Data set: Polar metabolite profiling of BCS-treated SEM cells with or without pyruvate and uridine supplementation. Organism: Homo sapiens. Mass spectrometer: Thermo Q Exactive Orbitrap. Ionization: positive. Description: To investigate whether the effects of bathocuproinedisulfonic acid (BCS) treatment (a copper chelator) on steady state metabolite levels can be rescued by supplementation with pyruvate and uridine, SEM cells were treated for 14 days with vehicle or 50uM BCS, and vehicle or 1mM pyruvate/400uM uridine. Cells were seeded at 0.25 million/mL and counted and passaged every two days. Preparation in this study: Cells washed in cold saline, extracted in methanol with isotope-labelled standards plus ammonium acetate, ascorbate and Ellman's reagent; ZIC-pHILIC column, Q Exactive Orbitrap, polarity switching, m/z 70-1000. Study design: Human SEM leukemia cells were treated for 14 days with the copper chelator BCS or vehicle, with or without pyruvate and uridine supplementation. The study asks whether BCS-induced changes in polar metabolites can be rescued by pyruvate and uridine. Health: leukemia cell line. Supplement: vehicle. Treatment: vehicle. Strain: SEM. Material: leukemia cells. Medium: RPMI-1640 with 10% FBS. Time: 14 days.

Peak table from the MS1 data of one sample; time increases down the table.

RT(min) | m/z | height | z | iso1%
1.95 | 787.658 | 4.7e5 | - | -
1.95 | 310.221 | 4.4e5 | - | -
1.95 | 424.025 | 3.9e5 | - | -
1.95 | 319.224 | 3.8e5 | - | -
1.95 | 265.179 | 3.3e5 | - | -
1.95 | 316.210 | 3.0e5 | - | -
1.95 | 184.069 | 2.9e5 | - | -
1.95 | 973.729 | 2.8e5 | - | -
1.95 | 209.117 | 2.0e5 | - | -
1.95 | 946.708 | 1.4e5 | - | -
1.98 | 209.153 | 5.6e5 | - | -
1.98 | 280.135 | 5.5e5 | - | -
1.98 | 117.091 | 5.4e5 | - | -
1.98 | 101.059 | 5.4e5 | - | -
1.98 | 384.293 | 5.1e5 | - | -
1.98 | 279.179 | 4.1e5 | - | -
1.98 | 255.158 | 4.0e5 | - | -
1.98 | 260.164 | 3.8e5 | - | -
1.98 | 290.170 | 3.7e5 | - | -
1.98 | 249.184 | 3.3e5 | - | -
1.98 | 225.195 | 3.3e5 | - | -
1.98 | 272.185 | 3.2e5 | - | -
1.98 | 269.138 | 3.0e5 | - | -
1.98 | 292.109 | 2.9e5 | - | -
1.98 | 359.147 | 2.9e5 | - | -
1.98 | 185.117 | 2.6e5 | - | -
1.98 | 202.143 | 2.0e5 | - | -
2.00 | 235.153 | 5.6e5 | - | -
2.00 | 191.164 | 4.4e5 | - | -
2.00 | 175.148 | 4.2e5 | - | -
2.00 | 278.093 | 3.4e5 | - | -
2.00 | 315.226 | 3.0e5 | - | -
2.00 | 165.054 | 3.0e5 | - | -
2.00 | 195.137 | 2.9e5 | - | -
2.00 | 256.226 | 2.8e5 | - | -
2.00 | 370.277 | 2.7e5 | - | -
2.00 | 197.153 | 2.3e5 | - | -
2.00 | 508.374 | 2.2e5 | - | -
2.00 | 183.137 | 1.8e5 | - | -
2.00 | 135.116 | 1.7e5 | - | -
2.03 | 501.113 | 5.1e5 | - | -
2.03 | 167.106 | 4.9e5 | - | -
2.03 | 326.252 | 4.6e5 | - | -
2.03 | 482.322 | 4.3e5 | - | -
2.03 | 330.335 | 3.8e5 | - | -
2.03 | 225.148 | 3.1e5 | - | -
2.03 | 464.280 | 3.0e5 | - | -
2.03 | 221.138 | 2.8e5 | - | -
2.03 | 517.329 | 2.5e5 | - | -
2.03 | 249.169 | 2.4e5 | - | -
2.03 | 179.142 | 2.1e5 | - | -
2.03 | 321.017 | 1.8e5 | - | -
2.03 | 974.737 | 1.7e5 | - | -
2.03 | 500.302 | 1.6e5 | - | -
2.03 | 151.111 | 1.5e5 | - | -
2.05 | 207.158 | 5.3e5 | - | -
2.05 | 972.725 | 3.6e5 | - | -
2.05 | 173.080 | 3.6e5 | - | -
2.05 | 91.053 | 3.6e5 | - | -
2.05 | 153.090 | 3.1e5 | - | -
2.05 | 234.133 | 2.8e5 | - | -
2.05 | 307.110 | 2.7e5 | - | -
2.05 | 397.303 | 2.5e5 | - | -
2.05 | 171.101 | 2.1e5 | - | -
2.05 | 169.085 | 2.1e5 | - | -
2.05 | 137.096 | 2.0e5 | - | -
2.05 | 356.262 | 1.6e5 | - | -
2.05 | 300.227 | 1.5e5 | - | -
2.05 | 838.551 | 1.5e5 | - | -
2.05 | 267.158 | 1.2e5 | - | -
2.05 | 157.085 | 1.2e5 | - | -
2.08 | 815.689 | 5.5e5 | 1 | 44
2.08 | 393.157 | 5.5e5 | - | -
2.08 | 241.169 | 4.6e5 | - | -
2.08 | 373.059 | 3.7e5 | - | -
2.08 | 487.097 | 3.6e5 | - | -
2.08 | 200.164 | 3.5e5 | - | -
2.08 | 510.390 | 3.0e5 | - | -
2.08 | 233.078 | 2.6e5 | - | -
2.08 | 438.167 | 2.6e5 | - | -
2.08 | 312.237 | 2.6e5 | - | -
2.08 | 480.343 | 2.3e5 | - | -
2.08 | 312.113 | 2.2e5 | - | -
2.08 | 288.216 | 1.9e5 | - | -
2.08 | 139.075 | 1.8e5 | - | -
2.08 | 97.064 | 1.6e5 | - | -
2.08 | 286.248 | 1.6e5 | - | -
2.08 | 179.106 | 1.4e5 | - | -
2.08 | 131.162 | 1.4e5 | - | -
2.08 | 207.137 | 1.4e5 | - | -
2.10 | 240.195 | 5.0e5 | - | -
2.10 | 123.080 | 4.7e5 | - | -
2.10 | 258.205 | 4.3e5 | - | -
2.10 | 252.059 | 3.2e5 | - | -
2.10 | 220.132 | 2.0e5 | - | -
2.10 | 210.148 | 1.6e5 | - | -
2.10 | 164.106 | 1.4e5 | - | -
2.10 | 169.122 | 1.3e5 | - | -
2.10 | 90.091 | 1.3e5 | - | -
2.10 | 141.091 | 1.3e5 | - | -
2.10 | 465.076 | 1.3e5 | - | -
2.10 | 336.200 | 1.2e5 | - | -
2.10 | 229.143 | 1.2e5 | - | -
2.13 | 281.195 | 4.9e5 | - | -
2.13 | 564.355 | 4.6e5 | - | -
2.13 | 608.383 | 2.8e5 | - | -
2.13 | 186.148 | 2.2e5 | - | -
2.13 | 240.143 | 1.9e5 | - | -
2.13 | 494.322 | 1.8e5 | - | -
2.13 | 286.200 | 1.6e5 | - | -
2.13 | 702.533 | 1.6e5 | - | -
2.13 | 298.221 | 1.5e5 | - | -
2.13 | 310.109 | 1.4e5 | - | -
2.15 | 191.127 | 3.3e5 | - | -
2.15 | 223.117 | 2.3e5 | - | -
2.15 | 199.169 | 2.1e5 | - | -
2.15 | 274.201 | 2.1e5 | - | -
2.15 | 482.358 | 2.1e5 | - | -
2.15 | 144.138 | 1.8e5 | - | -
2.15 | 136.112 | 1.7e5 | - | -
2.15 | 236.148 | 1.7e5 | - | -
2.15 | 168.138 | 1.6e5 | - | -
2.15 | 513.113 | 1.5e5 | - | -
2.15 | 270.190 | 1.4e5 | - | -
2.15 | 230.138 | 1.4e5 | - | -
2.15 | 270.102 | 9.2e4 | - | -
2.18 | 274.273 | 5.0e5 | - | -
2.18 | 183.101 | 3.7e5 | - | -
2.18 | 277.127 | 2.8e5 | - | -
2.18 | 120.080 | 2.6e5 | - | -
2.18 | 227.177 | 2.5e5 | - | -
2.18 | 413.020 | 2.3e5 | - | -
2.18 | 282.145 | 2.3e5 | - | -
2.18 | 395.993 | 2.2e5 | - | -
2.18 | 191.143 | 2.0e5 | - | -
2.18 | 299.195 | 1.9e5 | - | -
2.18 | 346.154 | 1.8e5 | - | -
2.18 | 174.112 | 1.8e5 | - | -
2.18 | 345.284 | 1.8e5 | - | -
2.18 | 165.090 | 1.7e5 | - | -
2.18 | 121.101 | 1.6e5 | - | -
2.18 | 184.052 | 1.5e5 | - | -
2.18 | 150.091 | 1.4e5 | - | -
2.18 | 146.117 | 1.4e5 | - | -
2.18 | 215.127 | 1.2e5 | - | -
2.18 | 300.288 | 1.1e5 | - | -
2.20 | 245.174 | 5.1e5 | - | -
2.20 | 294.154 | 3.6e5 | - | -
2.20 | 138.127 | 3.3e5 | - | -
2.20 | 432.308 | 3.2e5 | - | -
2.20 | 238.044 | 3.1e5 | - | -
2.20 | 124.112 | 2.9e5 | - | -
2.20 | 202.180 | 2.7e5 | - | -
2.20 | 173.132 | 2.7e5 | - | -
2.20 | 196.117 | 2.6e5 | - | -
2.20 | 247.087 | 2.1e5 | - | -
2.20 | 72.044 | 1.8e5 | - | -
2.20 | 155.070 | 1.5e5 | - | -
2.20 | 254.159 | 1.4e5 | - | -
2.20 | 230.247 | 1.3e5 | - | -
2.20 | 83.085 | 1.3e5 | - | -
2.20 | 184.112 | 1.2e5 | - | -
2.20 | 290.268 | 1.2e5 | - | -
2.20 | 371.313 | 9.8e4 | - | -
2.20 | 377.164 | 7.8e4 | - | -
2.23 | 179.091 | 3.8e5 | - | -
2.23 | 450.319 | 3.5e5 | - | -
2.23 | 517.120 | 3.0e5 | - | -
2.23 | 156.138 | 2.6e5 | - | -
2.23 | 414.298 | 2.1e5 | - | -
2.23 | 123.099 | 1.4e5 | - | -
2.23 | 128.107 | 1.2e5 | - | -
2.25 | 223.153 | 4.4e5 | - | -
2.25 | 164.074 | 3.4e5 | - | -
2.25 | 273.216 | 2.4e5 | - | -
2.25 | 532.438 | 2.1e5 | - | -
2.25 | 499.097 | 1.6e5 | - | -
2.28 | 165.112 | 3.4e5 | - | -
2.28 | 251.175 | 3.3e5 | - | -
2.28 | 327.199 | 3.1e5 | - | -
2.28 | 253.164 | 1.8e5 | - | -
2.28 | 155.117 | 1.7e5 | - | -
2.28 | 128.070 | 1.6e5 | - | -
2.28 | 158.096 | 1.4e5 | - | -
2.28 | 788.666 | 1.4e5 | - | -
2.28 | 152.128 | 1.1e5 | - | -
2.28 | 246.242 | 9.7e4 | - | -
2.28 | 354.335 | 7.0e4 | - | -
2.30 | 233.124 | 4.7e5 | - | -
2.30 | 313.966 | 4.5e5 | - | -
2.30 | 451.060 | 4.4e5 | - | -
2.30 | 219.056 | 3.9e5 | - | -
2.30 | 87.623 | 3.6e5 | - | -
2.30 | 265.164 | 3.4e5 | - | -
2.30 | 156.080 | 3.0e5 | - | -
2.30 | 357.236 | 2.8e5 | - | -
2.30 | 518.003 | 2.6e5 | - | -
2.30 | 219.112 | 2.6e5 | - | -
2.30 | 202.086 | 2.0e5 | - | -
2.30 | 152.107 | 2.0e5 | - | -
2.30 | 149.132 | 1.9e5 | - | -
2.30 | 241.059 | 1.7e5 | - | -
2.30 | 213.148 | 1.6e5 | - | -
2.30 | 142.122 | 1.6e5 | - | -
2.30 | 158.117 | 1.5e5 | - | -
2.30 | 298.163 | 1.4e5 | - | -
2.30 | 160.075 | 1.3e5 | - | -
2.30 | 235.117 | 1.3e5 | - | -
2.30 | 151.075 | 1.2e5 | - | -
2.30 | 313.174 | 1.1e5 | - | -
2.30 | 168.101 | 1.1e5 | - | -
2.30 | 107.070 | 1.0e5 | - | -
2.30 | 131.117 | 9.2e4 | - | -
2.30 | 182.117 | 8.1e4 | - | -
2.33 | 367.003 | 5.6e5 | - | -
2.33 | 260.185 | 5.4e5 | - | -
2.33 | 170.153 | 5.4e5 | - | -
2.33 | 310.247 | 5.4e5 | - | -
2.33 | 179.127 | 4.7e5 | - | -
2.33 | 262.150 | 4.6e5 | - | -
2.33 | 238.081 | 3.9e5 | - | -
2.33 | 167.106 | 3.5e5 | - | -
2.33 | 352.130 | 3.0e5 | - | -
2.33 | 130.086 | 3.0e5 | - | -
2.33 | 186.112 | 3.0e5 | - | -
2.33 | 246.169 | 2.6e5 | - | -
2.33 | 209.138 | 2.5e5 | - | -
2.33 | 136.075 | 2.2e5 | - | -
2.33 | 153.127 | 2.2e5 | - | -
2.33 | 135.116 | 2.0e5 | - | -
2.33 | 156.101 | 1.7e5 | - | -
2.33 | 140.107 | 1.7e5 | - | -
2.33 | 227.211 | 1.6e5 | - | -
2.33 | 200.128 | 1.6e5 | - | -
2.33 | 137.059 | 1.6e5 | - | -
2.33 | 179.070 | 1.6e5 | - | -
2.33 | 244.153 | 1.6e5 | - | -
2.33 | 153.102 | 1.5e5 | - | -
2.33 | 201.112 | 1.3e5 | - | -
2.33 | 154.122 | 1.3e5 | - | -
2.33 | 260.148 | 1.3e5 | - | -
2.33 | 193.133 | 1.2e5 | - | -
2.33 | 125.107 | 1.2e5 | - | -
2.33 | 269.210 | 1.1e5 | - | -
2.33 | 197.153 | 1.1e5 | - | -
2.33 | 280.099 | 1.1e5 | - | -
2.33 | 125.096 | 1.1e5 | - | -
2.33 | 199.132 | 9.4e4 | - | -
2.33 | 228.122 | 8.3e4 | - | -
2.35 | 242.174 | 4.9e5 | - | -
2.35 | 177.112 | 4.5e5 | - | -
2.35 | 341.168 | 2.2e5 | - | -
2.35 | 226.143 | 1.9e5 | - | -
2.35 | 194.117 | 1.8e5 | - | -
2.35 | 568.988 | 1.8e5 | - | -
2.35 | 437.044 | 1.7e5 | - | -
2.35 | 129.102 | 1.7e5 | - | -
2.35 | 166.086 | 1.6e5 | - | -
2.35 | 174.112 | 1.6e5 | - | -
2.35 | 160.133 | 1.4e5 | - | -
2.35 | 229.154 | 1.3e5 | - | -
2.35 | 227.127 | 1.1e5 | - | -
2.35 | 130.122 | 1.0e5 | - | -
2.35 | 195.113 | 9.7e4 | - | -
2.38 | 184.133 | 3.1e5 | - | -
2.38 | 183.112 | 2.4e5 | - | -
2.38 | 202.143 | 1.2e5 | - | -
2.38 | 123.040 | 7.3e4 | - | -
2.40 | 234.076 | 2.9e5 | - | -
2.40 | 263.081 | 1.1e5 | - | -
2.40 | 159.185 | 6.9e4 | - | -
2.40 | 109.101 | 5.2e4 | - | -
2.43 | 250.987 | 4.0e5 | - | -
2.43 | 231.170 | 1.3e5 | - | -
2.43 | 142.086 | 1.2e5 | - | -
2.43 | 250.050 | 8.8e4 | - | -
2.43 | 248.169 | 6.7e4 | - | -
2.43 | 204.122 | 6.4e4 | - | -
2.43 | 434.332 | 5.7e4 | - | -
2.43 | 425.136 | 5.6e4 | - | -
2.45 | 137.071 | 7.4e4 | - | -
2.45 | 194.080 | 6.8e4 | - | -
2.45 | 326.252 | 5.3e4 | - | -
2.48 | 438.376 | 6.0e4 | - | -
2.48 | 199.071 | 5.3e4 | - | -
2.48 | 158.081 | 4.6e4 | - | -
2.48 | 177.054 | 4.5e4 | - | -
2.50 | 139.123 | 1.6e5 | - | -
2.50 | 139.086 | 1.3e5 | - | -
2.50 | 154.044 | 1.1e5 | - | -
2.50 | 206.138 | 7.1e4 | - | -
2.50 | 277.199 | 4.6e4 | - | -
2.50 | 384.293 | 4.5e4 | - | -
2.53 | 172.071 | 9.3e4 | - | -
2.53 | 214.107 | 9.0e4 | - | -
2.53 | 121.076 | 6.8e4 | - | -
2.53 | 533.442 | 6.7e4 | - | -
2.53 | 314.179 | 6.1e4 | - | -
2.53 | 270.115 | 5.9e4 | - | -
2.53 | 141.066 | 4.6e4 | - | -
2.55 | 152.047 | 3.0e5 | - | -
2.55 | 124.075 | 2.1e5 | - | -
2.55 | 444.377 | 1.6e5 | - | -
2.55 | 222.052 | 9.2e4 | - | -
2.55 | 149.071 | 7.5e4 | - | -
2.55 | 410.040 | 6.7e4 | - | -
2.55 | 360.360 | 6.6e4 | - | -
2.55 | 219.174 | 5.8e4 | - | -
2.55 | 457.302 | 5.0e4 | - | -
2.55 | 370.043 | 5.0e4 | - | -
2.55 | 308.278 | 4.7e4 | - | -
2.55 | 870.684 | 4.6e4 | - | -
2.55 | 269.963 | 4.4e4 | - | -
2.55 | 75.055 | 4.3e4 | - | -
2.58 | 181.026 | 3.8e5 | - | -
2.58 | 721.500 | 1.2e5 | 1 | 45
2.58 | 198.052 | 1.0e5 | - | -
2.58 | 227.175 | 7.7e4 | - | -
2.58 | 169.133 | 5.8e4 | - | -
2.58 | 760.602 | 4.7e4 | - | -
2.58 | 147.080 | 4.6e4 | - | -
2.58 | 261.241 | 4.3e4 | - | -
2.60 | 172.096 | 2.6e5 | - | -
2.60 | 112.075 | 5.4e4 | - | -
2.60 | 791.555 | 5.2e4 | - | -
2.60 | 167.033 | 5.2e4 | - | -
2.60 | 311.185 | 5.1e4 | - | -
2.60 | 461.205 | 4.5e4 | - | -
2.60 | 330.335 | 4.2e4 | - | -
2.60 | 175.122 | 4.1e4 | - | -
2.60 | 197.117 | 3.9e4 | - | -
2.60 | 227.163 | 3.9e4 | - | -
2.63 | 125.071 | 1.4e5 | - | -
2.63 | 515.410 | 7.4e4 | - | -
2.63 | 157.133 | 5.3e4 | - | -
2.63 | 282.115 | 4.7e4 | - | -
2.63 | 445.175 | 4.1e4 | - | -
2.65 | 208.015 | 3.2e5 | 1 | 13
2.65 | 284.933 | 1.2e5 | - | -
2.65 | 110.060 | 5.3e4 | - | -
2.65 | 191.143 | 4.3e4 | - | -
2.65 | 187.082 | 4.0e4 | - | -
2.65 | 260.148 | 3.6e4 | - | -
2.68 | 283.189 | 4.3e4 | - | -
2.68 | 242.211 | 4.2e4 | - | -
2.70 | 123.099 | 7.1e4 | - | -
2.70 | 229.070 | 5.3e4 | - | -
2.70 | 294.205 | 4.6e4 | - | -
2.70 | 445.381 | 4.2e4 | - | -
2.70 | 238.089 | 4.2e4 | - | -
2.70 | 280.099 | 4.1e4 | - | -
2.70 | 251.200 | 3.8e4 | - | -
2.73 | 89.059 | 4.8e5 | - | -
2.73 | 127.050 | 2.3e5 | - | -
2.73 | 299.950 | 6.2e4 | - | -
2.73 | 116.016 | 5.1e4 | - | -
2.73 | 506.255 | 4.9e4 | - | -
2.73 | 116.107 | 4.0e4 | - | -
2.73 | 400.252 | 3.8e4 | - | -
2.75 | 152.099 | 4.8e5 | 1 | 11
2.75 | 332.329 | 3.5e5 | 1 | 27
2.75 | 185.128 | 1.4e5 | - | -
2.75 | 170.044 | 1.4e5 | - | -
2.75 | 165.048 | 1.0e5 | - | -
2.75 | 151.090 | 5.0e4 | - | -
2.75 | 366.073 | 4.6e4 | - | -
2.75 | 116.143 | 4.6e4 | - | -
2.75 | 240.152 | 4.3e4 | - | -
2.75 | 314.340 | 4.0e4 | - | -
2.78 | 253.104 | 2.3e5 | - | -
2.78 | 86.060 | 1.1e5 | - | -
2.78 | 188.055 | 8.1e4 | - | -
2.78 | 213.123 | 5.4e4 | - | -
2.78 | 234.148 | 4.1e4 | - | -
2.78 | 182.117 | 4.0e4 | - | -
2.78 | 573.944 | 3.8e4 | - | -
2.78 | 230.247 | 3.8e4 | - | -
2.78 | 396.196 | 3.7e4 | - | -
2.78 | 279.092 | 3.7e4 | - | -
2.80 | 130.086 | 3.8e5 | - | -
2.80 | 194.080 | 6.9e4 | - | -
2.80 | 202.107 | 5.8e4 | - | -
2.80 | 172.169 | 4.0e4 | - | -
2.80 | 218.138 | 3.8e4 | - | -
2.80 | 243.133 | 3.5e4 | - | -
2.83 | 100.075 | 3.2e5 | - | -
2.83 | 568.988 | 1.7e5 | 1 | 24
2.83 | 514.929 | 7.3e4 | - | -
2.83 | 433.029 | 6.2e4 | - | -
2.83 | 157.097 | 4.3e4 | - | -
2.83 | 179.063 | 4.0e4 | - | -
2.85 | 268.959 | 4.6e5 | - | -
2.85 | 131.081 | 8.0e4 | - | -
2.85 | 91.054 | 8.0e4 | - | -
2.85 | 169.097 | 8.0e4 | - | -
2.85 | 136.100 | 5.6e4 | - | -
2.88 | 111.055 | 9.3e4 | - | -
2.88 | 267.195 | 5.1e4 | - | -
2.88 | 489.088 | 4.5e4 | - | -
2.88 | 294.226 | 3.7e4 | - | -
